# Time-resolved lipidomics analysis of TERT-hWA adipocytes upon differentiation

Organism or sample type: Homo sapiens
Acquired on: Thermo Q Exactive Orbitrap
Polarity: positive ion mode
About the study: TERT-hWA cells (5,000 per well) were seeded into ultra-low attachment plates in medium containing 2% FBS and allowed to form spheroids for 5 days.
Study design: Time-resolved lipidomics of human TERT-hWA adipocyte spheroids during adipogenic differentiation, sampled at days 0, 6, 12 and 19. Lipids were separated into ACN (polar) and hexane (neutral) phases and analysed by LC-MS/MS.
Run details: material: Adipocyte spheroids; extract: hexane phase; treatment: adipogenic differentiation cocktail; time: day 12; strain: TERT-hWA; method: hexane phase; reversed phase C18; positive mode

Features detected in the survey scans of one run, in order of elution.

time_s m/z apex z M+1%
1266 867.681 9.4e4 - -
1266 815.652 8.5e4 - -
1266 548.828 8.2e4 - -
1266 393.298 8.0e4 - -
1266 408.916 7.8e4 - -
1266 299.258 7.7e4 - -
1266 322.186 7.5e4 - -
1266 281.165 7.3e4 - -
1266 377.326 7.3e4 - -
1268 986.911 4.2e5 1 63
1268 324.217 3.2e5 - -
1268 972.896 2.2e5 1 59
1268 975.758 2.1e5 1 76
1268 944.863 1.7e5 1 74
1268 576.535 1.6e5 - -
1268 497.425 8.6e4 - -
1268 332.279 8.4e4 - -
1268 965.731 7.6e4 - -
1268 261.242 7.4e4 - -
1268 300.217 7.3e4 - -
1268 616.815 7.1e4 - -
1268 317.114 6.9e4 - -
1268 478.178 6.2e4 - -
1268 378.900 6.2e4 - -
1271 914.816 3.8e5 1 55
1271 933.787 3.2e5 1 66
1271 400.297 8.0e4 - -
1271 315.178 7.6e4 - -
1271 251.164 6.9e4 - -
1271 269.136 6.7e4 - -
1271 446.887 6.1e4 - -
1274 385.775 9.1e4 - -
1276 469.393 1.0e5 - -
1276 369.351 8.7e4 - -
1276 628.499 6.5e4 - -
1279 1017.732 2.9e5 1 63
1279 859.774 2.9e5 - -
1279 1085.719 2.4e5 1 54
1279 941.716 1.6e5 - -
1279 980.849 1.2e5 - -
